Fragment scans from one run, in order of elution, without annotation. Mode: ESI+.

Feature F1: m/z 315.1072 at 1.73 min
70.0053   32; 98.9257   101; 104.9845   271; 116.9410   61; 149.0213   1000; 150.0253   74; 176.9579   32; 194.9685   71; 274.9547   47; 292.9674   39

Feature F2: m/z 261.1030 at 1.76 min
70.0060   37; 98.9253   1000; 116.9404   649; 134.9550   278; 139.9643   42; 152.9695   128; 157.9737   40; 158.9599   70; 176.9745   95; 194.9870   83

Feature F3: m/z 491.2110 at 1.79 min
70.0072   210; 135.9970   114; 149.0219   159; 171.0425   139; 182.0118   825; 183.0172   102; 183.1201   178; 229.1294   1000; 230.1315   147; 246.0170   102

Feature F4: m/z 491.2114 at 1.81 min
149.0197   75; 171.0424   272; 182.0130   807; 183.0138   115; 183.1141   105; 229.1297   1000; 230.1372   119; 246.0209   94; 252.9489   136; 263.0465   143

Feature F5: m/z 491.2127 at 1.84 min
70.0053   170; 153.0275   113; 163.9984   117; 171.0413   306; 182.0118   875; 183.0134   165; 229.1301   1000; 246.0203   148; 263.0503   149; 427.2126   103

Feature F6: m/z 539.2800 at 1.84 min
70.0067   206; 127.0442   1000; 155.0442   771; 215.1102   440; 250.0956   118; 268.1109   138; 325.1373   97; 385.1982   294; 482.2578   244; 539.2781   386

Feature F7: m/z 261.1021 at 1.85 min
98.9255   1000; 107.0013   128; 116.9403   667; 134.9547   370; 136.0346   152; 152.9701   116; 154.0354   91; 155.0434   68; 158.9622   106; 194.9884   61

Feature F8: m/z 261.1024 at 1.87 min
98.9254   1000; 107.0006   220; 116.9406   603; 134.9546   314; 136.0348   243; 152.9685   117; 154.0364   129; 155.0443   60; 194.9869   98; 261.1018   57

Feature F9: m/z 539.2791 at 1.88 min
127.0429   1000; 155.0442   975; 215.1116   702; 250.0971   146; 268.1098   225; 272.1428   167; 325.1365   247; 385.1983   442; 482.2533   292; 539.2838   569

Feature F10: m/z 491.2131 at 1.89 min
70.0066   61; 135.9965   62; 157.0255   51; 171.0426   191; 182.0131   521; 183.1180   122; 229.1300   1000; 230.1305   99; 263.0477   61; 427.2119   92

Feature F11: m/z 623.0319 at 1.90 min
393.9599   158; 413.9697   101; 415.9636   102; 455.9805   142; 475.9873   155; 477.9824   279; 540.0029   776; 541.0066   107; 558.0145   277; 623.0316   1000

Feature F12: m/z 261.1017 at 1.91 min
70.0060   56; 98.0102   56; 98.9252   1000; 107.0011   140; 116.9406   468; 134.9556   214; 136.0345   150; 152.9689   121; 154.0369   84; 176.9727   78

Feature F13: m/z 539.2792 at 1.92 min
127.0431   1000; 155.0439   877; 215.1121   532; 250.0980   219; 268.1096   163; 325.1360   127; 385.1960   384; 482.2540   302; 483.2565   139; 539.2805   312

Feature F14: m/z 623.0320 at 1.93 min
331.9383   104; 393.9613   139; 413.9669   100; 415.9637   95; 455.9801   133; 475.9877   182; 477.9838   305; 540.0032   759; 558.0145   273; 623.0320   1000

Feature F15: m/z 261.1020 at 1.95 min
91.0027   31; 98.9254   1000; 116.9405   473; 134.9548   314; 136.0351   46; 152.9697   155; 158.9610   43; 176.9736   53; 194.9876   78

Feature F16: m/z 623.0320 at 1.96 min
331.9387   79; 393.9600   149; 413.9683   111; 415.9625   100; 455.9800   130; 475.9883   170; 477.9838   300; 540.0036   753; 558.0134   268; 623.0326   1000

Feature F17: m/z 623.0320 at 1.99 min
393.9609   131; 413.9686   107; 415.9637   116; 455.9791   152; 475.9880   158; 477.9829   318; 540.0031   821; 541.0037   91; 558.0140   313; 623.0320   1000

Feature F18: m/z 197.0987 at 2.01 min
70.8999   148; 90.8959   287; 98.9252   714; 116.9414   417; 132.9168   861; 134.9555   267; 138.0251   494; 142.9135   206; 150.9311   1000; 155.9374   147

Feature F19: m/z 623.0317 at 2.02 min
393.9607   149; 413.9662   95; 415.9637   109; 455.9805   134; 475.9874   171; 477.9826   311; 540.0026   790; 541.0055   79; 558.0131   288; 623.0320   1000

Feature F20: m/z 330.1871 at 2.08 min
70.0067   164; 84.0272   63; 98.9268   66; 104.9847   310; 149.0212   1000; 150.0243   71; 163.0018   86; 171.0770   120; 192.9286   79; 290.9257   74

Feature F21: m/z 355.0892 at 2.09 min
116.9881   42; 135.0031   109; 144.9894   107; 163.0032   1000; 164.0066   100

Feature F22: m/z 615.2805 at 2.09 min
129.0591   118; 150.0195   87; 181.0643   60; 222.0958   53; 240.1091   121; 247.0876   1000; 248.0913   160; 351.1530   107; 369.1646   207; 615.2831   289

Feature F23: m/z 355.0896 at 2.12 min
116.9880   40; 135.0029   133; 144.9888   128; 163.0034   1000; 164.0066   112

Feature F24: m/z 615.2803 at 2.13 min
129.0585   84; 150.0195   105; 163.0040   92; 240.1105   142; 247.0872   1000; 248.0894   93; 249.0862   82; 351.1543   104; 369.1637   208; 615.2825   228

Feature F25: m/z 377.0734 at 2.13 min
70.0065   76; 116.0253   171; 136.0350   1000; 137.0381   129; 149.0208   108; 163.0027   146; 235.1208   187; 252.9504   72; 292.9641   224; 377.0745   150

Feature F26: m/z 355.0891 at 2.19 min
116.9887   45; 135.0030   127; 144.9890   140; 163.0034   1000; 164.0067   72

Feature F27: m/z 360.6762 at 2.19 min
86.0430   250; 110.0239   1000; 116.0249   688; 129.0600   915; 156.0386   274; 163.0418   146; 176.0849   153; 226.0943   150; 235.0935   182; 251.1285   188

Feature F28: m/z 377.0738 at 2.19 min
98.9247   143; 116.0259   138; 120.0352   182; 136.0352   1000; 149.0219   239; 163.0039   236; 235.1207   206; 274.9515   178; 292.9661   345; 377.0706   150

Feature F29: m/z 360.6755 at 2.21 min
70.0072   143; 84.0274   206; 110.0242   1000; 116.0252   498; 129.0597   865; 166.0267   126; 176.0850   186; 226.0926   188; 253.1073   122; 289.1398   152

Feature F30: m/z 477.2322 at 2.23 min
70.0055   195; 150.0171   463; 151.0262   468; 157.0599   383; 163.0026   168; 168.0323   149; 214.0239   326; 229.1295   1000; 230.1298   203; 249.0672   199

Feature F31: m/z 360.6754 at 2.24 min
70.0070   162; 84.0263   160; 110.0245   1000; 116.0253   561; 129.0597   684; 156.0402   117; 176.0846   204; 226.0914   184; 251.1277   135; 289.1410   133

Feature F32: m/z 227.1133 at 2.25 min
86.0069   887; 86.0435   216; 114.0096   541; 114.0454   473; 124.9460   181; 136.0707   499; 170.0354   447; 183.1166   146; 199.1141   433; 227.1139   1000

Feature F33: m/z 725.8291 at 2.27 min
145.0092   316; 145.0587   274; 187.0770   1000; 357.1625   913; 454.2238   916; 511.2492   868; 512.2573   314; 563.7739   291; 616.3004   355; 644.7991   451

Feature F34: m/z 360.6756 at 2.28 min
84.0264   184; 110.0242   1000; 116.0247   669; 129.0596   841; 176.0864   243; 226.0916   201; 251.1256   148; 253.1087   151; 289.1392   154; 355.1491   146

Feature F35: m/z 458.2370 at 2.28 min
70.0069   169; 86.0426   312; 129.0589   262; 163.0031   247; 195.0570   117; 203.0732   1000; 204.0776   132; 215.1106   260; 240.1086   172; 242.1258   209

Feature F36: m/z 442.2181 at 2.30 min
70.0083   136; 86.0066   154; 127.0435   620; 143.0408   179; 155.0441   1000; 171.0414   277; 183.1149   163; 240.1450   143; 303.1606   185; 416.2148   421

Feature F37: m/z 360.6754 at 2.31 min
84.0267   191; 110.0244   1000; 116.0254   759; 129.0606   673; 156.0398   154; 176.0846   185; 195.0567   246; 226.0963   190; 317.0678   354; 355.1447   149

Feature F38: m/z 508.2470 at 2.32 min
86.0426   91; 110.0242   1000; 195.0578   503; 209.0749   110; 227.0878   642; 228.0904   76; 391.1986   329; 392.2015   99; 419.1943   195; 508.2482   522

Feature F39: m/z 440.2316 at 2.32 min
70.0067   133; 127.0434   726; 143.0415   185; 155.0441   1000; 171.0429   171; 183.1178   127; 195.0569   206; 255.1225   122; 416.2156   137; 425.2097   138

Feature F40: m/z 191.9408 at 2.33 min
83.0064   82; 108.9923   40; 110.0243   260; 122.9988   137; 138.0255   1000

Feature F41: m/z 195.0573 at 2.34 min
83.0059   75; 108.9925   36; 110.0242   257; 122.9990   143; 138.0255   1000; 139.0283   80; 195.0572   271

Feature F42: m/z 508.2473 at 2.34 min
86.0429   121; 110.0242   1000; 195.0576   646; 196.0603   103; 227.0881   526; 228.0924   134; 391.1981   375; 419.1949   188; 481.1284   80; 508.2469   442

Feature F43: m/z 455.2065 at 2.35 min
70.0064   197; 83.9908   70; 127.0447   55; 155.0439   56; 167.0464   116; 169.1006   78; 171.0416   64; 195.0484   72; 215.1118   1000; 216.1147   117

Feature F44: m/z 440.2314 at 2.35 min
86.0432   185; 127.0431   771; 129.0593   171; 155.0432   1000; 156.0469   138; 171.0420   322; 183.1186   228; 195.0579   143; 250.1327   174; 416.2189   175

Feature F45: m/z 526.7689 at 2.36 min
110.0247   252; 127.0438   337; 155.0448   358; 163.0036   275; 187.0757   433; 203.0739   1000; 223.1303   232; 251.1269   263; 332.1307   312; 357.1639   769

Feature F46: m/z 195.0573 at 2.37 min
83.0066   66; 108.9922   46; 110.0242   230; 122.9987   114; 132.9164   42; 138.0255   1000; 139.0294   73; 150.9296   57; 195.0576   277

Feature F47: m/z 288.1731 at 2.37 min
69.0116   70; 72.0235   64; 86.0430   1000; 87.0462   66; 118.0416   263; 129.0593   283; 143.0788   105; 157.0600   30; 171.0771   46; 175.0732   133

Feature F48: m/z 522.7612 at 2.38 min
86.0424   483; 148.0221   337; 157.0610   284; 185.0604   363; 235.0681   332; 240.1073   257; 242.1254   296; 332.1299   1000; 373.1581   286; 472.2367   356

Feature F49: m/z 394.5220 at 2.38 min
84.0271   350; 102.0060   286; 110.0242   984; 129.0593   564; 130.0079   344; 148.0220   603; 223.1300   1000; 251.1260   554; 361.1844   280; 376.1793   355

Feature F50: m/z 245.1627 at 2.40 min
70.0066   75; 83.9896   92; 84.0264   115; 86.0438   1000; 98.9251   74; 110.0245   95; 116.9399   74; 156.9919   86; 185.9631   152; 200.9885   148

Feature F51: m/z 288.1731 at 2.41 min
72.0243   328; 84.0270   147; 86.0430   731; 110.0227   115; 118.0417   91; 120.0363   112; 129.0593   1000; 130.0633   106; 157.0569   135; 175.0755   117

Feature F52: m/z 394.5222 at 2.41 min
70.0073   638; 83.9905   370; 84.0276   648; 110.0247   1000; 129.0596   814; 130.0074   453; 148.0194   392; 223.1293   889; 251.1284   589; 361.1863   294

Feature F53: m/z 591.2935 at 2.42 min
70.0068   252; 110.0246   345; 185.0610   329; 217.0905   293; 223.1295   514; 251.1267   268; 332.1302   1000; 333.1305   246; 424.7115   276; 591.2894   522

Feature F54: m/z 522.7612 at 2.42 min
86.0432   316; 127.0427   621; 155.0444   1000; 187.0759   535; 215.1121   530; 244.1078   299; 260.1021   343; 309.1377   282; 357.1667   872; 369.2021   538

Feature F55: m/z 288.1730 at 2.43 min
70.0074   56; 72.0230   99; 84.0271   101; 86.0430   1000; 87.0462   60; 110.0226   84; 118.0407   168; 129.0595   650; 143.0787   57; 175.0733   189

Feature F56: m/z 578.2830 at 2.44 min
185.0580   254; 217.1065   253; 229.1284   1000; 312.1758   223; 331.1481   271; 332.1138   224; 350.1260   263; 376.1782   368; 428.2061   351; 514.2882   282

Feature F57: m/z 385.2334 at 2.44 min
70.0065   554; 129.0599   184; 169.1001   199; 183.1174   1000; 184.1206   210; 189.0923   214; 197.0985   262; 211.1162   243; 229.1269   221; 286.1582   590

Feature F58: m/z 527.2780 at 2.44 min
70.0076   139; 127.0427   141; 155.0429   181; 163.0030   156; 171.0420   208; 187.0758   1000; 188.0784   138; 244.1067   224; 357.1642   512; 358.1660   117

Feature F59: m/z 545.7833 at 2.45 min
70.0079   236; 127.0441   403; 155.0435   542; 171.0419   120; 195.0568   124; 203.0731   1000; 242.0888   149; 260.1027   569; 337.0906   111; 366.6780   233

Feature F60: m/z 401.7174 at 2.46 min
70.0068   306; 84.0268   320; 129.0597   250; 130.0074   266; 136.0345   407; 147.0380   644; 181.1009   273; 227.0759   278; 244.1055   1000; 299.1902   532

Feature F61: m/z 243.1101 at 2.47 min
83.9908   441; 86.0429   572; 98.9257   1000; 116.9403   616; 134.9557   363; 167.0375   225; 168.0448   126; 172.0775   267; 182.0645   289; 200.9866   129

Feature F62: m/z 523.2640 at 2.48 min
127.0437   361; 147.0368   204; 155.0443   653; 215.1104   218; 217.0922   1000; 244.1074   297; 309.1401   219; 314.1533   193; 357.1653   215; 369.2035   242

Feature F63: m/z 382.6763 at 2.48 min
70.0065   120; 129.0603   148; 147.0737   218; 167.0461   373; 185.0602   159; 195.0457   276; 196.0305   341; 217.1062   305; 244.1422   1000; 259.0540   151

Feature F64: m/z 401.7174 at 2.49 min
70.0068   357; 84.0267   252; 129.0594   268; 130.0080   241; 136.0348   494; 147.0379   604; 227.0761   290; 233.1034   248; 244.1060   1000; 299.1901   350

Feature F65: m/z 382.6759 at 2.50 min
70.0065   174; 102.0060   160; 147.0740   249; 167.0464   500; 178.0165   144; 185.0607   198; 195.0467   265; 196.0310   292; 217.1068   311; 244.1418   1000

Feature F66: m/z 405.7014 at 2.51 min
70.0069   129; 120.0351   125; 129.0608   179; 136.0349   1000; 147.0053   110; 147.0370   153; 181.0654   143; 240.1105   144; 244.1048   504; 323.1802   226

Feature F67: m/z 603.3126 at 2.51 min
136.0350   86; 147.0382   169; 155.0435   81; 169.1000   129; 197.0987   210; 244.1053   1000; 245.1079   116; 407.1826   84; 504.2471   99; 603.3174   157

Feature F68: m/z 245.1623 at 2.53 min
83.9907   110; 84.0271   116; 86.0432   1000; 132.0588   95; 157.0501   125; 168.0444   117; 170.0602   134; 171.0705   100; 172.0767   185; 182.0632   257

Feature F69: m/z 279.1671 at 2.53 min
70.0067   72; 84.0270   167; 86.0430   101; 98.9256   251; 116.0253   392; 116.9404   113; 129.0598   1000; 194.9689   78; 230.1250   125; 256.1430   128

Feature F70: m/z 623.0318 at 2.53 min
393.9607   132; 413.9665   78; 415.9623   96; 455.9796   122; 475.9883   141; 477.9828   274; 540.0027   715; 541.0055   85; 558.0147   254; 623.0315   1000

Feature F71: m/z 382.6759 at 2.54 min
70.0064   322; 102.0055   198; 129.0599   264; 147.0738   326; 167.0470   455; 178.0173   243; 195.0465   283; 196.0300   277; 217.1056   217; 244.1419   1000

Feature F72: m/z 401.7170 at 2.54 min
70.0077   299; 84.0264   316; 129.0593   563; 136.0348   563; 147.0373   433; 227.0747   264; 233.1020   300; 244.1057   1000; 299.1907   307; 396.2536   210

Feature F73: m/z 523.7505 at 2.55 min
70.0058   149; 110.0245   648; 129.0595   239; 201.0933   195; 217.0913   1000; 218.0927   139; 227.0870   720; 229.0933   178; 245.0893   548; 436.1756   230

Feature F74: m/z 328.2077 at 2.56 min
70.0064   486; 72.0232   121; 86.0428   127; 110.0248   42; 136.0340   47; 169.0989   121; 183.1164   84; 197.0985   52; 229.1292   1000; 230.1321   79

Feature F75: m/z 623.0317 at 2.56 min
393.9600   122; 413.9669   91; 415.9639   96; 455.9810   115; 475.9861   152; 477.9837   285; 540.0025   731; 541.0045   87; 558.0141   265; 623.0328   1000

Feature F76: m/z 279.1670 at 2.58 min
70.0074   209; 84.0264   203; 86.0430   218; 98.9261   1000; 116.0253   420; 116.9399   455; 129.0596   940; 158.9607   283; 176.9733   389; 194.9837   190

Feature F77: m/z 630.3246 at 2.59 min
129.0593   48; 147.0379   133; 227.0779   51; 240.1099   91; 244.1056   1000; 245.1082   142; 369.1799   76; 387.1935   75; 391.1880   100; 630.3254   294

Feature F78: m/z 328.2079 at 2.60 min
70.0067   454; 72.0233   86; 86.0420   68; 110.0245   73; 129.0589   96; 169.0988   301; 183.1174   76; 215.1116   165; 229.1289   1000; 230.1311   85

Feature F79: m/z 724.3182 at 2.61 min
185.0614   263; 217.0550   322; 235.0823   214; 288.1038   211; 332.1466   155; 428.2061   262; 437.1949   1000; 438.1986   214; 508.2364   174; 724.3223   181

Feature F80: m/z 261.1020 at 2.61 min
98.9255   1000; 110.0253   110; 114.0096   244; 116.9402   545; 120.0359   867; 134.9556   234; 152.9699   110; 158.9618   97; 170.0348   553; 261.1021   126

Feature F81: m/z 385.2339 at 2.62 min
70.0067   210; 86.0432   99; 127.0438   457; 143.0784   50; 155.0446   391; 169.0998   63; 215.1115   1000; 216.1146   111; 255.1114   47; 272.1404   235

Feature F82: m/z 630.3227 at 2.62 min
129.0598   68; 147.0378   138; 227.0780   64; 240.1118   74; 244.1053   1000; 245.1080   140; 369.1804   75; 387.1935   81; 391.1876   115; 630.3254   233

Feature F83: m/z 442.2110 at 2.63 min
86.0433   652; 102.0055   574; 110.0245   842; 116.0240   612; 129.0590   418; 155.0437   443; 203.0734   1000; 217.0547   645; 245.0521   846; 253.1064   422

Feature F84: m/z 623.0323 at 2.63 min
393.9596   116; 413.9677   94; 415.9629   85; 455.9801   138; 475.9897   127; 477.9841   288; 540.0031   742; 541.0056   93; 558.0148   251; 623.0322   1000

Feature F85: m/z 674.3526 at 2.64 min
147.0373   136; 171.0416   73; 233.1013   210; 244.1058   1000; 245.1050   73; 261.1001   148; 268.1431   101; 504.2403   176; 505.2410   81; 672.3321   92

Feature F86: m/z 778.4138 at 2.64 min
155.0433   206; 187.0752   92; 357.1635   193; 394.2366   85; 422.2311   115; 454.2236   646; 455.2268   178; 511.2488   353; 512.2532   89; 778.4142   1000

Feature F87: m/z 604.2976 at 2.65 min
136.0347   490; 169.0988   576; 197.0984   523; 227.0769   758; 233.1034   598; 261.1017   1000; 326.1559   895; 360.1792   411; 489.2297   754; 604.2973   571

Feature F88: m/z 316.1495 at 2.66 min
70.0064   109; 112.0401   73; 149.0217   237; 183.0926   100; 200.1208   176; 213.0589   138; 229.1291   83; 255.0879   73; 272.1148   1000; 273.1163   137

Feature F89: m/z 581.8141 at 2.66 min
143.0787   408; 171.0421   336; 183.1165   305; 353.2059   270; 411.7190   392; 412.2210   187; 496.7581   1000; 497.2576   574; 497.7626   214; 555.2869   276

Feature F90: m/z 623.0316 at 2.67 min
331.9395   97; 393.9600   154; 413.9687   90; 415.9636   114; 455.9818   122; 475.9864   158; 477.9837   288; 540.0023   792; 558.0145   270; 623.0314   1000

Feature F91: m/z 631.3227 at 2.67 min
155.0442   244; 186.0923   189; 187.0400   100; 229.1287   113; 243.1082   209; 244.1065   145; 284.1052   476; 415.2109   1000; 416.2132   258; 631.3245   624

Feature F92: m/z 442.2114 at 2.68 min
83.9903   458; 102.0059   480; 110.0243   929; 116.0253   608; 129.0598   478; 140.0301   465; 203.0735   1000; 217.0552   686; 235.0941   442; 245.0538   748

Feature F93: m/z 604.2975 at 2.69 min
136.0349   489; 169.0991   578; 197.0983   594; 227.0770   804; 233.1039   673; 261.1017   1000; 326.1559   904; 360.1790   457; 489.2295   800; 604.2977   592

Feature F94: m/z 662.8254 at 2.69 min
110.0245   225; 116.0253   263; 203.0731   861; 231.0722   480; 245.0535   207; 253.1070   246; 346.1116   293; 475.1619   253; 605.2955   219; 662.8246   1000

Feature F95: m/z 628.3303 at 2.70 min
155.0443   231; 186.0916   273; 187.0400   77; 214.0919   85; 243.1113   170; 284.1051   484; 302.1158   79; 318.1507   83; 415.2100   1000; 416.2134   216

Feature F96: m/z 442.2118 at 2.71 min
83.9907   435; 86.0430   513; 102.0057   570; 110.0241   1000; 116.0254   616; 129.0593   512; 173.0584   570; 203.0738   880; 217.0551   711; 245.0528   740

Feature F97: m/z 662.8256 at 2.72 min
110.0237   254; 116.0249   265; 203.0736   993; 231.0720   465; 253.1067   473; 346.1112   207; 475.1625   208; 605.2951   279; 660.3086   205; 662.8225   1000

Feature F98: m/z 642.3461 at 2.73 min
115.0404   106; 198.0935   162; 226.0928   764; 227.0949   99; 355.1488   364; 357.1638   123; 375.1769   104; 455.2086   153; 472.2350   1000; 473.2378   260

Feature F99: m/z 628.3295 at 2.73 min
70.0067   118; 127.0444   145; 155.0448   301; 186.0920   271; 243.1095   188; 244.1106   106; 272.1373   98; 284.1062   566; 415.2083   1000; 416.2133   215

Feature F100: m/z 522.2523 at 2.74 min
86.0065   276; 120.0351   142; 129.0596   156; 136.0341   358; 143.0413   379; 171.0419   399; 189.0901   151; 193.0668   217; 302.1526   1000; 303.1583   153

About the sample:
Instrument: impact HD
Preparation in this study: Cultures in diluted BHI, anaerobic, 48 h; extracted with 50% methanol-water; UltiMate 3000 UPLC, Kinetex C18 column (50x2.1 mm, 1.7 um), Maxis Impact Q-TOF, ESI positive mode.
Sample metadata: extract: 50% methanol-water; run type: medium control; setting: anaerobic; time: 48 h; medium: diluted BHI; treatment: coffee extract
Data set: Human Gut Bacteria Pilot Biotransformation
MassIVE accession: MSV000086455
